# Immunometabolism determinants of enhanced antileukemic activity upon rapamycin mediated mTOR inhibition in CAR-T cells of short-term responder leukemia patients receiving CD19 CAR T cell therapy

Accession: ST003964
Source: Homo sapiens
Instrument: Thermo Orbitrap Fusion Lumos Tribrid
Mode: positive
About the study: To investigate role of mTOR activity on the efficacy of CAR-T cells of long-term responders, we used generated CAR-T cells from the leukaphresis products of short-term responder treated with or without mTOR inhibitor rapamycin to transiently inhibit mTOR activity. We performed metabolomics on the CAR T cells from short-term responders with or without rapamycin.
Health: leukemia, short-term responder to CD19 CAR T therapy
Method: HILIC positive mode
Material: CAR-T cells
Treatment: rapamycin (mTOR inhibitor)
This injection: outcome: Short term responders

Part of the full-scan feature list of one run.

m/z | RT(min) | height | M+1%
144.9886 | 3.89 | 3.7e5 | -
102.1353 | 3.89 | 1.2e5 | -
268.9987 | 3.93 | 1.2e5 | -
200.2009 | 3.94 | 1.2e5 | -
144.9752 | 3.95 | 2.7e5 | -
144.9896 | 3.95 | 2.5e5 | -
121.9661 | 3.96 | 1.4e6 | -
254.0242 | 3.98 | 1.4e5 | -
81.0447 | 3.99 | 6.7e5 | -
119.0685 | 3.99 | 4.8e5 | -
103.1339 | 4.00 | 1.2e5 | -
781.5780 | 4.01 | 1.6e5 | -
97.0760 | 4.02 | 5.1e5 | -
146.9888 | 4.03 | 1.5e5 | -
103.1339 | 4.03 | 1.3e5 | -
274.1651 | 4.03 | 1.2e5 | -
100.0757 | 4.04 | 7.2e5 | -
762.5631 | 4.04 | 6.7e5 | -
138.0913 | 4.04 | 5.2e5 | -
81.0447 | 4.05 | 6.6e5 | -
74.0982 | 4.05 | 1.4e5 | -
270.1450 | 4.06 | 1.3e5 | -
610.1841 | 4.08 | 1.2e5 | -
200.1281 | 4.09 | 1.6e5 | -
106.0862 | 4.10 | 3.2e5 | -
137.0790 | 4.12 | 9.6e5 | -
81.0447 | 4.16 | 7.2e5 | -
97.0760 | 4.17 | 7.0e5 | -
705.5871 | 4.18 | 3.5e5 | -
430.3892 | 4.19 | 1.2e5 | -
125.0709 | 4.19 | 3.7e5 | -
254.0242 | 4.19 | 1.5e5 | -
778.5711 | 4.20 | 1.3e5 | -
136.0618 | 4.22 | 1.0e6 | -
97.0760 | 4.22 | 7.1e5 | -
144.9886 | 4.23 | 3.5e5 | -
146.9883 | 4.23 | 1.7e5 | -
102.1235 | 4.24 | 2.3e5 | -
364.1421 | 4.25 | 1.9e5 | -
268.9985 | 4.25 | 1.4e5 | -
271.1664 | 4.25 | 1.2e5 | -
451.1645 | 4.28 | 1.6e5 | -
74.0984 | 4.28 | 1.5e5 | -
102.1309 | 4.31 | 6.9e5 | -
112.0505 | 4.31 | 2.7e5 | -
496.4205 | 4.31 | 1.4e5 | -
97.0760 | 4.34 | 7.2e5 | -
373.0982 | 4.34 | 1.2e5 | -
81.0447 | 4.37 | 7.0e5 | -
99.0553 | 4.37 | 4.8e5 | -
627.5344 | 4.39 | 5.2e5 | 56
102.1237 | 4.39 | 3.3e5 | -
238.1915 | 4.39 | 1.3e5 | -
100.0757 | 4.40 | 6.7e5 | -
254.1751 | 4.40 | 1.2e5 | -
468.3892 | 4.44 | 1.7e5 | -
81.0699 | 4.44 | 1.3e5 | -
218.2115 | 4.44 | 1.2e5 | -
121.9661 | 4.45 | 1.3e6 | -
768.5524 | 4.46 | 2.0e5 | -
272.1858 | 4.46 | 1.7e5 | -
787.6673 | 4.46 | 1.2e5 | -
157.1336 | 4.46 | 1.2e5 | -
139.1229 | 4.49 | 7.8e5 | -
122.0812 | 4.49 | 1.7e5 | -
340.3479 | 4.50 | 1.2e5 | -
113.0709 | 4.51 | 3.6e5 | -
551.6314 | 4.51 | 2.5e5 | -
100.0757 | 4.54 | 7.0e5 | -
81.0447 | 4.54 | 6.8e5 | -
94.0652 | 4.54 | 1.3e5 | -
185.9588 | 4.57 | 3.6e5 | -
145.9792 | 4.57 | 3.1e5 | -
113.0458 | 4.59 | 3.3e5 | -
233.9150 | 4.59 | 3.1e5 | -
179.0353 | 4.59 | 2.6e5 | -
164.0069 | 4.59 | 1.4e5 | -
268.9985 | 4.59 | 1.2e5 | -
744.5532 | 4.60 | 1.2e5 | -
376.2328 | 4.61 | 1.2e5 | -
152.0706 | 4.61 | 1.6e5 | -
97.0760 | 4.63 | 6.3e5 | -
147.0552 | 4.63 | 1.4e5 | -
283.2827 | 4.63 | 1.3e5 | -
102.1312 | 4.64 | 6.7e5 | -
321.3154 | 4.64 | 1.2e5 | -
81.0447 | 4.65 | 7.5e5 | -
91.0542 | 4.65 | 2.8e5 | -
256.2636 | 4.65 | 1.2e5 | -
340.3480 | 4.65 | 1.2e5 | -
139.1230 | 4.68 | 7.7e5 | -
102.1237 | 4.68 | 3.2e5 | -
530.2875 | 4.68 | 1.3e5 | -
148.0968 | 4.69 | 6.5e5 | -
127.0866 | 4.69 | 5.9e5 | -
282.2792 | 4.69 | 5.5e5 | -
182.1904 | 4.71 | 1.4e5 | -
892.6759 | 4.71 | 1.2e5 | -
254.0243 | 4.73 | 1.4e5 | -
852.6822 | 4.73 | 1.4e5 | -
103.1339 | 4.73 | 1.4e5 | -
882.5980 | 4.73 | 1.2e5 | -
300.2899 | 4.74 | 4.7e5 | -
102.1352 | 4.74 | 1.2e5 | -
107.0491 | 4.75 | 5.1e5 | -
95.0604 | 4.75 | 4.1e5 | -
854.5679 | 4.76 | 2.8e5 | -
211.1441 | 4.76 | 1.2e5 | -
140.1263 | 4.77 | 1.3e5 | -
242.2843 | 4.77 | 1.2e5 | -
103.1340 | 4.78 | 1.3e5 | -
886.6297 | 4.78 | 1.3e5 | -
102.1234 | 4.79 | 2.9e5 | -
212.1282 | 4.79 | 1.2e5 | -
888.6434 | 4.79 | 1.2e5 | -
102.1296 | 4.80 | 6.6e5 | -
860.6138 | 4.80 | 4.1e5 | -
855.5713 | 4.80 | 1.5e5 | -
129.0658 | 4.83 | 2.5e5 | -
790.5741 | 4.84 | 3.7e5 | 48
864.6461 | 4.84 | 3.0e5 | 62
162.9689 | 4.84 | 1.3e5 | -
304.1757 | 4.84 | 1.3e5 | -
72.0807 | 4.85 | 1.2e5 | -
121.9661 | 4.86 | 1.4e6 | -
99.0553 | 4.86 | 6.2e5 | -
103.1339 | 4.86 | 1.5e5 | -
863.6337 | 4.87 | 1.6e5 | -
100.0757 | 4.88 | 7.5e5 | -
858.5987 | 4.88 | 5.1e5 | 73
861.6178 | 4.88 | 2.2e5 | -
856.5838 | 4.89 | 3.7e5 | -
825.6558 | 4.89 | 2.0e5 | -
360.3624 | 4.89 | 1.6e5 | -
862.6297 | 4.90 | 2.6e5 | -
819.6086 | 4.90 | 1.8e5 | -
209.1172 | 4.91 | 1.3e5 | -
254.0245 | 4.91 | 1.2e5 | -
148.1120 | 4.92 | 1.6e5 | -
157.9745 | 4.92 | 1.2e5 | -
830.5688 | 4.93 | 4.3e5 | 66
857.5875 | 4.93 | 2.2e5 | -
818.6054 | 4.93 | 2.4e5 | -
230.2480 | 4.94 | 1.5e5 | -
184.1081 | 4.94 | 1.4e5 | -
117.1023 | 4.94 | 1.1e5 | -
820.6207 | 4.95 | 5.1e5 | 59
826.6663 | 4.95 | 1.2e5 | -
380.2279 | 4.96 | 1.3e5 | -
144.9851 | 4.98 | 4.4e5 | -
146.9833 | 4.98 | 2.0e5 | -
196.1809 | 4.98 | 1.2e5 | -
144.9875 | 4.99 | 5.1e5 | -
139.1229 | 5.00 | 8.5e5 | -
86.0600 | 5.00 | 6.1e5 | -
824.6519 | 5.00 | 2.7e5 | -
100.0756 | 5.02 | 6.7e5 | -
798.6338 | 5.02 | 6.1e5 | -
115.1229 | 5.02 | 2.8e5 | -
866.6595 | 5.02 | 1.4e5 | -
430.3893 | 5.02 | 1.4e5 | -
822.6362 | 5.03 | 3.8e5 | -
203.2199 | 5.03 | 1.7e5 | -
823.6021 | 5.03 | 1.5e5 | -
299.0621 | 5.03 | 1.3e5 | -
804.5905 | 5.03 | 1.2e5 | -
104.1344 | 5.03 | 1.2e5 | -
86.0600 | 5.04 | 6.8e5 | -
333.3346 | 5.04 | 1.2e5 | -
165.0911 | 5.04 | 1.2e5 | -
839.6340 | 5.06 | 6.6e5 | -
822.5990 | 5.06 | 3.1e5 | -
823.6408 | 5.06 | 2.1e5 | -
570.4580 | 5.06 | 1.4e5 | -
735.5725 | 5.06 | 1.2e5 | -
137.0791 | 5.06 | 1.2e5 | -
267.2069 | 5.07 | 1.6e5 | -
870.6942 | 5.07 | 1.6e5 | -
143.0816 | 5.07 | 1.5e5 | -
270.1448 | 5.07 | 1.4e5 | -
123.0916 | 5.07 | 1.3e5 | -
123.9643 | 5.09 | 9.7e5 | -
139.1229 | 5.09 | 8.1e5 | -
144.9886 | 5.09 | 5.0e5 | -
840.6438 | 5.09 | 4.3e5 | -
146.9872 | 5.09 | 2.2e5 | -
824.6141 | 5.09 | 2.1e5 | -
90.0665 | 5.09 | 1.7e5 | -
89.8442 | 5.09 | 1.2e5 | -
838.6293 | 5.10 | 1.2e6 | -
792.5896 | 5.10 | 7.9e5 | -
144.9892 | 5.10 | 4.8e5 | -
826.6297 | 5.10 | 1.5e5 | -
81.0447 | 5.11 | 7.7e5 | -
90.1782 | 5.11 | 1.2e5 | -
89.8426 | 5.12 | 1.8e5 | -
90.0682 | 5.12 | 1.2e5 | -
139.1229 | 5.13 | 7.6e5 | 16
793.5935 | 5.14 | 4.3e5 | -
97.0396 | 5.14 | 2.1e5 | -
